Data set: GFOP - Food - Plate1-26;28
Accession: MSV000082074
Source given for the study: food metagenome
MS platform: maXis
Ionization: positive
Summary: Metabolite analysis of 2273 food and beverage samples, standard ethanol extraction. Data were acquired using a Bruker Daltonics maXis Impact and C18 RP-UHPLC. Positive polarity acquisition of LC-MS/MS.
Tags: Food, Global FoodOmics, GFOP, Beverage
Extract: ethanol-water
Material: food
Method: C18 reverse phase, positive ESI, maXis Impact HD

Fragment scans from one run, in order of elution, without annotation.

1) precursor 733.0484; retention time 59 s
mz_array: [115.0367, 131.0013, 149.0121, 167.0232, 377.0171, 602.0254, 622.0284, 624.0344, 644.0127, 645.0173]
intensity_array: [112, 175, 360, 85, 336, 85, 529, 74, 999, 108]

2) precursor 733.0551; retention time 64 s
mz_array: [115.0349, 131.0036, 149.0094, 167.0244, 377.0132, 386.0283, 622.0305, 623.0284, 644.0092, 645.0160]
intensity_array: [54, 110, 80, 74, 282, 66, 465, 120, 999, 94]

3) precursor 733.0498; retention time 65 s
mz_array: [115.0367, 131.0025, 149.0109, 167.0199, 377.0143, 386.0225, 622.0320, 623.0399, 640.9993, 644.0089, 645.0241]
intensity_array: [209, 351, 280, 107, 253, 98, 686, 111, 87, 999, 127]

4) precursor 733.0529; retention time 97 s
mz_array: [115.0386, 131.0037, 149.0162, 167.0228, 377.0168, 386.0255, 602.0204, 622.0278, 644.0079, 645.0176]
intensity_array: [112, 113, 151, 83, 135, 52, 65, 482, 999, 111]

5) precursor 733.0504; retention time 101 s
mz_array: [115.0381, 131.0029, 149.0123, 167.0235, 377.0123, 602.0201, 622.0306, 623.0375, 644.0109, 645.0103]
intensity_array: [201, 170, 238, 109, 225, 115, 513, 86, 999, 143]

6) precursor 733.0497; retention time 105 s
mz_array: [115.0371, 131.0004, 149.0126, 167.0233, 377.0176, 386.0245, 602.0278, 622.0322, 623.0370, 644.0127, 645.0129]
intensity_array: [85, 213, 180, 73, 206, 48, 144, 482, 59, 999, 98]

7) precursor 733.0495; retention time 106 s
mz_array: [115.0366, 130.9985, 149.0141, 167.0271, 377.0166, 602.0285, 622.0334, 623.0315, 644.0089, 645.0087]
intensity_array: [129, 97, 112, 99, 213, 66, 487, 109, 999, 84]

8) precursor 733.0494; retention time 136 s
mz_array: [131.0013, 149.0125, 167.0223, 377.0169, 386.0240, 622.0297, 623.0305, 644.0114, 645.0127]
intensity_array: [141, 198, 139, 284, 86, 492, 82, 999, 79]

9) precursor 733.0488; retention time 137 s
mz_array: [115.0374, 131.0013, 149.0152, 377.0136, 386.0160, 602.0240, 622.0277, 623.0344, 644.0102, 645.0109]
intensity_array: [80, 138, 143, 112, 55, 63, 468, 53, 999, 80]

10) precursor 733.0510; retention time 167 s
mz_array: [115.0390, 131.0034, 149.0146, 167.0231, 377.0142, 602.0143, 622.0309, 623.0342, 644.0110, 645.0153]
intensity_array: [83, 173, 303, 92, 285, 107, 715, 100, 999, 172]

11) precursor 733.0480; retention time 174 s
mz_array: [131.0034, 149.0101, 167.0235, 377.0153, 386.0221, 622.0327, 623.0350, 643.8469, 644.0098, 645.0154]
intensity_array: [93, 111, 62, 173, 56, 504, 83, 48, 999, 173]

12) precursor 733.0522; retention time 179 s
mz_array: [115.0328, 131.0030, 149.0146, 167.0237, 376.7317, 377.0165, 386.0126, 602.0229, 622.0320, 623.0236, 644.0090, 645.0161]
intensity_array: [111, 196, 157, 169, 73, 265, 138, 103, 803, 99, 999, 118]

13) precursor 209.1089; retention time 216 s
mz_array: [91.0557, 105.0134, 117.0591, 119.0253, 123.0249, 130.0643, 141.0733, 143.0523, 147.0506, 149.1097, 151.0768, 163.1229, 165.0699, 166.0735, 167.0746, 168.0732, 179.0273, 180.0502, 181.0914, 182.0960, 191.0547, 191.0727, 192.0817, 193.0896, 194.0844, 195.0910, 207.0911, 209.1079]
intensity_array: [15, 15, 76, 48, 25, 17, 21, 15, 15, 17, 17, 27, 33, 16, 108, 24, 40, 19, 22, 34, 17, 23, 21, 94, 105, 17, 18, 999]

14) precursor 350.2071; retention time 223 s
mz_array: [81.0701, 84.0821, 99.0439, 101.0259, 102.0940, 115.0408, 123.1169, 126.0545, 143.0949, 145.0500, 149.0121, 156.1051, 159.0666, 184.1286, 202.1079, 203.1120, 216.1234, 223.0482, 227.1406, 228.1227, 237.0830, 243.1533, 245.1511, 250.1524, 324.2206, 348.2051]
intensity_array: [47, 47, 140, 56, 83, 83, 287, 44, 404, 377, 58, 110, 332, 43, 999, 129, 392, 44, 50, 136, 44, 76, 78, 55, 90, 154]

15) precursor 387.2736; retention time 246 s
mz_array: [178.1208, 205.1313, 206.1348]
intensity_array: [188, 999, 104]

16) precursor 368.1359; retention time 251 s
mz_array: [101.0609, 111.0457, 129.0566, 135.0448, 136.0623, 137.0671, 267.0600, 353.1319]
intensity_array: [41, 69, 42, 471, 999, 47, 48, 111]

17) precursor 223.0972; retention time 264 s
mz_array: [121.0278, 131.0008, 133.0274, 149.1076, 151.0378, 152.0469, 177.1394, 179.0333, 180.0432, 223.0973]
intensity_array: [52, 75, 56, 62, 229, 999, 148, 235, 139, 678]

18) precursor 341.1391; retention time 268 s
mz_array: [137.0605, 157.0666, 174.0680, 187.0755, 188.0790, 189.0908, 203.0854, 205.0650, 217.0861, 219.0798, 220.0846, 231.0783, 233.0599, 237.0917, 247.0770, 248.0846, 250.0611, 251.1062, 263.1054, 264.0770, 265.0858, 279.1011, 282.0883, 291.1032, 292.1066, 293.0812, 296.1032, 323.1300]
intensity_array: [999, 159, 340, 678, 133, 213, 145, 156, 327, 226, 126, 222, 180, 205, 250, 169, 190, 211, 223, 129, 384, 380, 124, 373, 135, 266, 369, 170]

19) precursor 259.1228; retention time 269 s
mz_array: [91.0537, 131.0022, 149.0113, 154.0650, 155.0646, 167.0209, 181.0763, 182.0817, 184.9901, 239.0809, 243.0910, 257.1002, 259.1237]
intensity_array: [21, 68, 65, 95, 33, 23, 535, 79, 18, 20, 17, 24, 999]

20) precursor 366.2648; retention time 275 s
mz_array: [135.0457, 151.0348, 246.2254, 274.2157, 275.2230, 292.2259, 318.2500, 346.2392, 347.2440, 364.1217, 364.2484, 366.2635]
intensity_array: [84, 67, 60, 557, 90, 133, 63, 85, 85, 54, 215, 999]

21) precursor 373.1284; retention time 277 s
mz_array: [101.0602, 111.0433, 129.0571, 131.0509, 135.0434, 137.0604, 151.0399, 152.0422, 153.0536, 161.0596, 175.0760, 189.0483, 191.0696, 203.0705, 219.0783]
intensity_array: [59, 48, 50, 36, 86, 440, 999, 105, 32, 54, 57, 32, 41, 98, 31]

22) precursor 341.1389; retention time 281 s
mz_array: [129.0705, 137.0605, 138.0643, 157.0668, 173.0586, 174.0664, 175.0754, 187.0765, 203.0866, 211.0758, 217.0861, 231.0801, 239.0699, 247.0751, 248.0839, 255.0666, 256.0725, 259.0753, 263.1064, 265.0875, 270.0879, 271.0971, 276.0755, 277.0848, 279.1006, 291.1018, 292.1083, 296.1039]
intensity_array: [131, 999, 95, 85, 91, 90, 179, 314, 172, 279, 96, 200, 117, 87, 245, 259, 104, 135, 282, 92, 240, 120, 161, 103, 121, 401, 101, 95]

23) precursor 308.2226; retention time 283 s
mz_array: [122.0604, 123.0680, 136.0761, 179.1308, 192.1385, 262.2169, 263.2196, 290.2118, 291.2148, 308.2223]
intensity_array: [43, 27, 62, 107, 33, 130, 25, 716, 133, 999]

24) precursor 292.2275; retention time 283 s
mz_array: [120.0815, 163.1361, 176.1442, 190.1617, 246.2218, 274.2169, 275.2203, 292.2277]
intensity_array: [49, 62, 34, 15, 86, 504, 94, 999]

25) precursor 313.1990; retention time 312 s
mz_array: [105.0338, 105.0729, 109.1000, 121.0998, 133.1051, 135.0450, 142.0844, 149.0244, 149.0585, 173.1193, 201.1058, 271.1481, 313.1984]
intensity_array: [40, 72, 46, 42, 42, 375, 42, 50, 68, 41, 45, 155, 999]

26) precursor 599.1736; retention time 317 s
mz_array: [135.0438, 162.0290, 227.0546, 367.1002, 368.1043, 599.1739]
intensity_array: [60, 64, 34, 999, 182, 925]

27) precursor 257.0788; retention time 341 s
mz_array: [105.0692, 112.9935, 131.0059, 133.0657, 134.0675, 149.0130, 213.0869]
intensity_array: [116, 46, 124, 999, 87, 191, 42]

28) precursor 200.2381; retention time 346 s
mz_array: [105.0379, 105.0690, 115.0556, 117.0696, 135.0450, 143.0490, 144.0553, 145.0659, 155.0617, 173.0616, 185.0612, 200.2405]
intensity_array: [57, 64, 327, 82, 999, 117, 41, 94, 94, 42, 111, 122]

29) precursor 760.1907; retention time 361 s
mz_array: [151.0398, 173.0587, 185.0595, 203.0710, 233.0817, 323.0906, 335.0927, 353.1045, 389.0640, 390.0871, 391.0871, 393.0955, 394.0980, 427.0703, 445.0819, 453.1892]
intensity_array: [40, 32, 36, 42, 40, 41, 39, 44, 42, 194, 36, 999, 148, 98, 121, 96]

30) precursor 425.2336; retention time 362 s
mz_array: [131.0012, 133.0640, 135.0481, 145.1021, 149.0112, 151.0399, 195.0880, 274.9985, 279.1613, 315.1236, 316.1297, 377.2658, 378.2711, 379.2711, 407.2207, 423.2005, 423.2409, 425.2336]
intensity_array: [65, 71, 70, 44, 72, 42, 41, 61, 80, 156, 48, 999, 200, 39, 86, 39, 55, 573]
